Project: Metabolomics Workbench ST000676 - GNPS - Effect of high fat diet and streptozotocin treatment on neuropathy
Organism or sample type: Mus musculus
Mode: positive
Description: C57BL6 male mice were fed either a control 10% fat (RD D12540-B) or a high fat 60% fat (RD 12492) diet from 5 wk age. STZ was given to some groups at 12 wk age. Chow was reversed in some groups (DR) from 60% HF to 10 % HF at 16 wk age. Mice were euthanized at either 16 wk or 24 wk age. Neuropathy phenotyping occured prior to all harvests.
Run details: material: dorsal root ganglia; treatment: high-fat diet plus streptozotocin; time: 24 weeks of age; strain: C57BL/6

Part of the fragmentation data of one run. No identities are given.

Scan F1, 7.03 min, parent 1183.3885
m/z 1183.3900: 999, 1120.6970: 426, 1120.3656: 348, 937.1158: 118, 993.6603: 113, 1177.7218: 112, 1050.1951: 110, 1173.2678: 105, 1087.6823: 99, 289.1521: 95, 1178.0546: 94, 1087.3409: 85, 1173.7626: 84, 1139.7094: 71, 1123.7310: 70, 614.3268: 54, 831.0370: 52, 887.5773: 51

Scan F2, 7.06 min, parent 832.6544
m/z 774.6067: 999, 832.6484: 503, 184.0735: 131

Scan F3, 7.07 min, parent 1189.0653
m/z 1183.7278: 999, 1183.3926: 580, 1120.6998: 305, 1120.3708: 238, 937.1165: 87, 1173.2644: 86, 1178.0535: 74, 1189.0717: 74, 1177.7200: 71, 1184.0616: 70, 1050.2048: 68, 993.6472: 67, 1087.3470: 63, 289.1520: 57, 1124.2335: 44, 831.0401: 42, 614.3388: 42, 1050.7012: 37

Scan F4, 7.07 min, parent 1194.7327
m/z 1183.7285: 999, 1183.3988: 688, 1120.7009: 240, 1120.3674: 194, 1189.3899: 110, 1189.0717: 79, 289.1513: 61, 1124.2396: 59, 1177.7239: 58, 1189.4354: 48, 1194.7452: 46, 1184.0472: 44, 1173.2946: 44, 1178.0601: 40, 1139.3773: 39, 993.6484: 37, 937.6242: 35, 887.5687: 35

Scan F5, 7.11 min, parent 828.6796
m/z 770.6058: 999, 810.6826: 146, 184.0731: 118, 648.6367: 63, 630.6178: 40, 666.6340: 33, 264.2679: 27

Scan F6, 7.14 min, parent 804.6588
m/z 746.6098: 999, 804.6606: 395, 184.0742: 136, 703.5525: 65, 619.5687: 50

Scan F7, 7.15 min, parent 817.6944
m/z 759.6422: 999, 817.6837: 611, 184.0736: 247, 632.5778: 117, 633.5889: 25, 741.6233: 23, 800.6556: 23

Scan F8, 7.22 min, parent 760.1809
m/z 184.0734: 999, 185.0766: 44, 124.9995: 23

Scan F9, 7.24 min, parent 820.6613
m/z 762.6047: 999, 679.5701: 361, 184.0740: 182, 635.5933: 86

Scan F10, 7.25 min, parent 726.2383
m/z 339.2882: 999, 388.2635: 703, 585.5188: 299, 390.2893: 288, 462.2887: 171, 337.2707: 140, 585.5486: 115, 335.2681: 87, 335.2501: 70, 390.2718: 56, 133.0984: 44, 337.2845: 35, 164.0067: 24, 628.5441: 24

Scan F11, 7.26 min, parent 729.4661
m/z 339.2900: 999, 340.2937: 953, 588.5463: 892, 390.2782: 854, 391.2821: 831, 463.3045: 155, 711.5569: 145, 462.3007: 124, 587.5436: 107, 292.3006: 58, 293.3037: 55, 727.2356: 51, 305.2843: 51, 306.2878: 50, 465.3179: 44, 265.2531: 42, 464.3159: 35, 266.2563: 32

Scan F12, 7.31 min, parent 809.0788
m/z 628.5978: 999, 646.6168: 480, 264.2682: 362, 265.2711: 289, 629.6058: 206, 627.5887: 178, 266.2732: 166, 184.0709: 141, 630.6163: 133, 647.6320: 113, 616.5858: 113, 667.5768: 91, 262.2503: 63, 749.5798: 61, 790.6644: 59, 627.6146: 53, 252.2710: 53, 283.2795: 51

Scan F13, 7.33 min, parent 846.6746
m/z 788.6207: 999, 846.6672: 290, 184.0728: 103

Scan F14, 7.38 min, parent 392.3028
m/z 149.0237: 999, 150.0264: 536, 167.0342: 124, 168.0363: 67, 280.1662: 59, 280.1555: 28, 279.1587: 27, 262.1573: 22, 57.0726: 22, 113.1311: 21

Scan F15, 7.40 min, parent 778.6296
m/z 387.2914: 999, 637.5590: 573, 392.2943: 418, 389.3068: 350, 390.2776: 148, 361.2756: 99, 510.2993: 84, 418.3082: 80, 760.5593: 55, 307.3018: 40, 294.3148: 32, 184.0730: 26, 776.1051: 21

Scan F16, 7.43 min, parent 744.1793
m/z 603.5359: 999, 339.2900: 196, 184.0738: 160, 605.5501: 85, 341.2943: 64, 368.3240: 59, 353.3027: 58, 404.2913: 54, 340.2880: 53, 629.5512: 48, 391.2724: 46, 340.3105: 43, 464.3022: 42, 354.3023: 36, 602.5650: 28, 588.5323: 28, 355.3166: 22

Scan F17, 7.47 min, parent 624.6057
m/z 624.6061: 999, 606.5826: 639, 588.5673: 209, 264.2682: 177, 59.0614: 99, 576.5706: 40, 250.2457: 38, 379.2857: 25, 252.2695: 25, 588.6013: 22, 342.3409: 22, 607.4860: 18, 282.2730: 18, 604.6714: 18, 353.2668: 14, 575.4974: 13, 250.2642: 13, 236.2360: 13

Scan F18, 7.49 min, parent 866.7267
m/z 866.7222: 999, 790.6605: 281, 628.6051: 114, 808.6726: 81, 610.5920: 34, 59.0624: 25, 264.2681: 23, 646.6146: 19, 184.0724: 17, 262.2520: 9, 863.9441: 6

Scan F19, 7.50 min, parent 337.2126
m/z 337.2137: 999, 59.0627: 888, 236.1431: 93, 279.0975: 50, 151.1527: 37

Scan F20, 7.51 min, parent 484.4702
m/z 466.4720: 999, 396.4225: 555, 338.3778: 513, 71.0489: 365, 113.0976: 356, 467.4652: 301, 424.4176: 287, 467.4279: 172, 372.3497: 154, 466.4486: 129, 396.4492: 119, 466.4370: 86, 58.0663: 46

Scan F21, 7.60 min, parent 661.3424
m/z 339.2909: 999, 340.2952: 932, 644.5316: 869, 626.5248: 397, 361.2744: 192, 362.2793: 184, 287.2383: 173, 288.2437: 153, 269.2293: 117, 313.2757: 100, 270.2292: 95, 203.1807: 71, 388.2984: 59, 643.5280: 57, 314.2803: 46, 204.1846: 45, 387.2961: 40, 625.5259: 35

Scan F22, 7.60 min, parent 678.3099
m/z 663.4694: 999, 663.4406: 612, 661.4930: 611, 661.4480: 584, 607.3868: 305, 563.5432: 294, 247.2057: 97, 537.5214: 48

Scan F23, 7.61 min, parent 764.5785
m/z 764.5757: 999, 663.4562: 696, 607.3929: 275, 102.1284: 271, 551.3301: 187, 495.2673: 127, 439.2050: 26, 184.0734: 18

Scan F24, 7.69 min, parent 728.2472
m/z 339.2903: 999, 390.2792: 551, 587.5425: 328, 462.3057: 45, 337.2698: 32, 305.2866: 24, 710.5576: 22, 287.2717: 22, 710.5328: 22, 292.3089: 20

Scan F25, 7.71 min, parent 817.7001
m/z 817.6987: 999, 782.6550: 921, 800.6666: 536, 620.5997: 315, 602.5888: 250, 184.0723: 128, 264.2682: 81, 185.0752: 55, 186.0765: 53, 730.5785: 50, 590.5876: 41, 638.6103: 37, 604.6048: 31

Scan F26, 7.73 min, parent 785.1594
m/z 604.6000: 999, 622.6133: 492, 264.2687: 438, 265.2718: 434, 605.6054: 364, 603.5902: 285, 623.6228: 213, 606.6099: 180, 266.2751: 168, 643.6000: 134, 592.5943: 120, 602.5856: 102, 621.6010: 83, 184.0724: 73, 644.6075: 66, 253.2729: 66, 252.2687: 64, 591.6020: 56

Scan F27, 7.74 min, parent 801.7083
m/z 783.6593: 999, 621.6049: 523, 603.5942: 412, 264.2691: 131, 620.6019: 100, 265.2726: 93, 591.5941: 89, 602.5908: 89, 605.6093: 63, 639.6154: 58, 252.2689: 27, 184.0731: 21

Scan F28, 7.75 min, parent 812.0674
m/z 649.6366: 999, 631.6242: 839, 184.0732: 806, 630.6138: 207, 752.5871: 177, 265.2713: 137, 264.2682: 108, 628.6059: 93, 648.6338: 89, 629.6177: 89, 613.6154: 80, 648.6152: 79, 794.6542: 73, 603.5929: 71, 793.6505: 66, 650.6482: 59, 809.6501: 58, 753.5555: 58

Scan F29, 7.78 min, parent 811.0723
m/z 792.6757: 999, 630.6206: 591, 264.2680: 384, 648.6333: 221, 793.6833: 195, 612.6121: 151, 751.5855: 107, 627.5977: 76, 184.0740: 57, 631.6124: 48, 631.6412: 40, 265.2695: 35, 282.2814: 35, 649.6398: 25, 252.2674: 23, 614.6290: 23, 629.6202: 22

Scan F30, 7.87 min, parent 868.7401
m/z 868.7383: 999, 792.6768: 356, 630.6215: 154, 810.6859: 105, 264.2689: 41, 612.6085: 40, 59.0622: 34, 648.6320: 27, 865.9601: 8

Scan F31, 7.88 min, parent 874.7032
m/z 689.6484: 999, 816.6540: 687, 184.0725: 70

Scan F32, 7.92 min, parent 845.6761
m/z 845.6795: 999, 828.6925: 253, 666.6412: 220, 660.6029: 102, 184.0725: 92, 648.6328: 87, 787.6674: 46, 185.0746: 25, 810.6830: 23, 186.0760: 14, 832.6702: 11, 659.5922: 9, 787.6041: 8, 661.6160: 6, 630.6182: 6, 842.9558: 5

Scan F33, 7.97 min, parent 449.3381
m/z 449.3353: 999, 59.0622: 570, 420.3272: 43, 386.3498: 14

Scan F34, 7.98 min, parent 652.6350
m/z 634.6177: 999, 652.6385: 651, 264.2690: 343, 616.6005: 313, 604.6071: 111, 252.2695: 71, 282.2813: 45, 59.0623: 36, 379.2844: 23, 381.3059: 22

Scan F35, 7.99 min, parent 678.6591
m/z 678.6568: 999, 660.6283: 427, 642.6179: 187, 59.0621: 80, 643.6284: 72, 291.2232: 70, 602.5892: 50, 661.4787: 49, 264.2639: 48, 563.5115: 30, 620.6213: 24, 577.5717: 23, 89.0594: 18, 282.2748: 16, 264.2506: 15, 264.2762: 15, 131.0721: 14, 563.5473: 11

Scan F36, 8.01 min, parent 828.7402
m/z 666.6422: 999, 648.6313: 593, 184.0727: 221, 793.6766: 91, 811.6859: 82, 810.6823: 75, 687.6215: 72, 630.6188: 58, 185.0749: 31, 631.6213: 26

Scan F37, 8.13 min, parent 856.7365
m/z 780.6772: 999, 184.0739: 612, 618.6246: 356, 798.6885: 260, 838.7055: 187, 264.2695: 105, 600.6140: 91, 59.0626: 84, 676.6608: 69, 796.5604: 60, 636.6368: 58, 853.9741: 56, 694.6740: 46, 658.6464: 39

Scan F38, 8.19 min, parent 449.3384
m/z 449.3379: 999, 59.0619: 679, 424.4827: 208, 419.3381: 206

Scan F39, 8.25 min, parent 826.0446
m/z 807.6879: 999, 645.6406: 373, 262.2514: 125, 815.7155: 124, 627.6305: 105, 263.2578: 55, 664.6757: 49, 663.6508: 40, 264.2654: 37, 808.6866: 33, 766.6003: 31, 646.6402: 31, 644.6222: 31, 615.6367: 29, 797.7131: 27, 277.2793: 23, 184.0662: 22, 276.2706: 22

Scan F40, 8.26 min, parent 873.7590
m/z 815.7052: 999, 873.7501: 218, 184.0728: 146, 688.6337: 62

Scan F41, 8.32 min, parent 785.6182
m/z 785.6281: 999, 396.3554: 113, 644.6069: 108, 395.3520: 75, 390.2744: 63, 393.3323: 54, 394.3393: 44, 550.5921: 37, 767.6554: 36, 392.2913: 33, 391.2709: 24, 393.2966: 20, 391.2914: 20, 184.0748: 18, 264.2710: 15, 767.6101: 13, 767.7047: 13, 643.5792: 11

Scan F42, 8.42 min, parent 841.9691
m/z 184.0733: 999, 824.6983: 638, 782.6369: 415, 679.6843: 243, 662.6469: 194, 661.6715: 171, 658.6425: 161, 644.6362: 158, 823.7150: 150, 781.6294: 75, 839.7070: 53, 657.6390: 48, 264.2705: 48, 817.7261: 38, 839.0272: 32

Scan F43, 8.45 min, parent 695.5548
m/z 677.6656: 999, 695.5573: 735, 580.5413: 156, 659.6627: 52, 310.3077: 43, 676.6530: 34, 292.2973: 25

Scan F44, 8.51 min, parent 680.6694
m/z 663.4576: 999, 607.3929: 326, 407.3163: 292, 575.5039: 278, 551.3311: 227, 383.3166: 211, 495.2683: 168, 680.6617: 74, 439.2048: 31, 381.3043: 28, 409.3297: 28

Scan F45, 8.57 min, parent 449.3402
m/z 449.3407: 999, 59.0628: 566, 321.2109: 68, 428.8369: 36, 322.2162: 18, 321.2267: 18, 367.2357: 14

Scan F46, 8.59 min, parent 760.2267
m/z 184.0732: 999, 760.2272: 655, 369.3354: 295, 619.6006: 105, 392.2943: 88, 397.3684: 45, 505.1108: 45, 355.0717: 40, 492.3375: 38, 281.0560: 38, 313.2715: 31

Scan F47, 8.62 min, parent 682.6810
m/z 665.4654: 999, 682.6815: 808, 609.3975: 288, 664.6688: 165, 553.3292: 127, 496.2782: 86, 497.2797: 68, 552.3433: 59, 441.2140: 55, 59.0634: 44, 497.2572: 41, 440.2158: 29, 496.2522: 27, 355.4273: 22

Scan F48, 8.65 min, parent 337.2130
m/z 59.0624: 999, 337.2163: 579, 279.0941: 110

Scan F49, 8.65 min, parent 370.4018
m/z 370.4053: 999, 300.3261: 595, 272.2937: 101, 282.3155: 99, 254.2836: 41, 227.1399: 17, 353.3256: 14, 335.2570: 13, 283.3207: 12

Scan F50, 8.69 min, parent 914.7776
m/z 914.7845: 999, 856.7136: 100, 854.6089: 68, 838.7214: 59, 618.6123: 16, 524.5868: 15, 827.5699: 14, 808.7174: 12, 59.0618: 12, 184.0708: 11, 827.5998: 10, 854.6556: 10, 658.6443: 9, 636.6251: 8, 811.5668: 7, 646.6656: 7, 264.2766: 7, 773.6981: 7

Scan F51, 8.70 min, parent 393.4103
m/z 393.4088: 999, 149.0223: 777, 150.0262: 665, 151.0296: 460, 376.2595: 174, 281.1657: 111, 169.0423: 103, 167.0325: 97, 168.0382: 80, 57.0725: 41, 280.1560: 40, 263.1578: 35, 113.1310: 29, 310.1598: 24, 268.1047: 20, 114.1342: 20, 376.2822: 18, 115.1384: 16

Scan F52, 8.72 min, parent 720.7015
m/z 605.5499: 999, 601.5203: 852, 421.3329: 836, 423.3490: 596, 703.6163: 457, 720.7116: 293, 579.5301: 122, 342.3079: 115, 685.5900: 101, 418.3404: 91, 341.3045: 83, 184.0734: 67, 263.2378: 65, 343.3138: 58, 685.6205: 47, 265.2513: 36, 579.5611: 35, 417.3426: 35

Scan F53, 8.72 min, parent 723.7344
m/z 663.4603: 999, 706.5147: 639, 723.7374: 477, 607.4002: 200, 495.2676: 149, 551.3262: 101, 88.1126: 99, 603.5314: 84, 417.3422: 77, 552.3283: 71, 59.0626: 69, 664.4628: 68, 618.6390: 66, 439.3241: 59

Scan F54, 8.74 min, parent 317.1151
m/z 317.1143: 999, 256.9620: 342, 169.1016: 69, 59.0608: 21

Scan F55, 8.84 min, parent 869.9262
m/z 764.7066: 999, 184.0725: 830, 810.6198: 593, 686.6249: 362, 826.5815: 341, 866.6572: 330, 844.6906: 249, 686.5978: 181, 728.6246: 178, 866.7024: 176, 844.7192: 154, 865.7152: 151, 845.6937: 128, 843.7297: 128, 689.6308: 115, 865.7474: 115, 809.6232: 111, 543.3123: 108

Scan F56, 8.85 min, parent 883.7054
m/z 872.7154: 999, 883.7061: 268, 835.6223: 145, 184.0721: 125, 711.6306: 81, 873.7231: 77, 689.6548: 32

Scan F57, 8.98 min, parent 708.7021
m/z 708.6996: 999, 603.5380: 408, 407.3174: 271, 409.3335: 210, 411.3493: 203, 59.0635: 67, 690.6410: 52, 435.3439: 49, 691.5824: 33, 635.6260: 30, 575.4883: 25, 607.3799: 23, 650.6381: 20, 452.5323: 19, 426.4102: 19, 691.7123: 17, 663.4637: 17, 437.3547: 16

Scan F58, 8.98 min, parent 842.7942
m/z 452.5221: 999, 680.6952: 121, 184.0730: 111, 662.6832: 73, 824.7205: 26

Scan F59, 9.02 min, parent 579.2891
m/z 301.1422: 999, 579.2956: 189

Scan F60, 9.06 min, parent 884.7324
m/z 873.7174: 999, 184.0717: 850, 872.7145: 591, 874.7172: 488, 866.7504: 212, 874.7560: 94, 712.6424: 76, 836.6261: 62, 874.6230: 60, 686.6817: 59, 711.6375: 56, 835.6199: 54, 704.7079: 53, 797.5268: 48, 185.0741: 44, 779.6996: 42, 699.5313: 36

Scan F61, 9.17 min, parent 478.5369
m/z 478.5371: 999, 88.1122: 424

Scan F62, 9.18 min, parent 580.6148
m/z 302.1459: 999, 301.1407: 997, 548.5792: 190, 563.5744: 35, 517.4540: 33, 548.6136: 24, 282.3066: 24, 301.1799: 22

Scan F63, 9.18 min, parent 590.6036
m/z 590.6034: 999, 572.5853: 150, 573.3950: 49, 284.2879: 16, 273.2173: 12, 308.2982: 11, 588.7084: 10, 123.1171: 10, 209.1154: 9, 408.4279: 9, 177.1065: 9, 376.3677: 8, 85.1048: 8, 572.6237: 8, 317.2430: 8, 312.3605: 8, 291.2258: 7, 89.0586: 7

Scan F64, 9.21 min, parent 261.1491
m/z 98.9757: 999, 99.9789: 678, 226.1472: 437, 219.0590: 430, 200.0656: 411, 160.0083: 368, 140.0043: 344, 201.1261: 275, 141.0040: 230, 142.0425: 116

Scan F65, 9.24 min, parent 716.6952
m/z 716.6948: 999, 59.0622: 158, 680.6239: 43, 699.5964: 35, 601.5283: 22, 575.5061: 16, 326.3786: 12, 339.2844: 7, 714.4012: 6, 429.2902: 5

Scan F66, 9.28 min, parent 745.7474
m/z 467.5380: 999, 466.5331: 431, 604.5396: 112, 745.7409: 72, 355.4128: 69, 354.4081: 61, 630.5578: 40, 728.5511: 32, 88.1122: 22, 685.4390: 22

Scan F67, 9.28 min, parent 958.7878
m/z 900.7471: 999, 958.7980: 387, 680.6245: 268, 301.1417: 75, 184.0725: 66, 663.4558: 20

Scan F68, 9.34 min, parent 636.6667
m/z 636.6717: 999, 618.6562: 275, 268.2995: 183, 368.3900: 69, 286.3076: 30, 549.5840: 21, 619.6357: 17, 578.6318: 15

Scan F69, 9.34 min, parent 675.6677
m/z 640.6329: 999, 360.3535: 155, 675.6692: 120, 658.6429: 26

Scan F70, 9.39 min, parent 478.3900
m/z 88.1124: 999, 478.3885: 848

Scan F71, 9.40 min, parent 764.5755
m/z 764.5768: 999, 102.1270: 107, 491.4117: 43, 623.5070: 36, 663.6481: 30, 577.5076: 26, 577.5287: 23, 663.4623: 20, 465.3867: 18, 682.6364: 17, 490.4032: 16, 466.4008: 15, 59.0620: 14, 579.5549: 14, 663.4345: 12, 467.4070: 12, 184.0676: 12, 706.7558: 12

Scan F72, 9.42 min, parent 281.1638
m/z 151.0280: 999, 150.0265: 873, 149.0233: 631, 281.1664: 200, 207.0920: 197, 206.0906: 74, 121.0279: 47, 122.0319: 38, 123.0332: 38, 205.0837: 36

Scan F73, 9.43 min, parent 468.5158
m/z 380.3916: 999, 451.4651: 723, 198.0857: 135, 133.0803: 115, 62.0618: 114, 197.0813: 101, 283.1830: 97, 283.1689: 78, 321.2058: 55, 451.3607: 49, 451.3937: 49, 397.4210: 46, 163.1512: 39, 88.1112: 36, 81.0719: 31, 102.1235: 31, 135.1148: 27, 123.1166: 26

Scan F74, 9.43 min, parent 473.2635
m/z 473.2654: 999, 305.1274: 215, 221.2106: 163, 414.2667: 130, 59.0624: 128, 413.2583: 111, 220.2075: 88, 219.1993: 74, 361.1880: 69, 417.2346: 56, 165.1476: 47, 164.1450: 45, 413.2927: 37, 378.9087: 35, 88.1106: 26
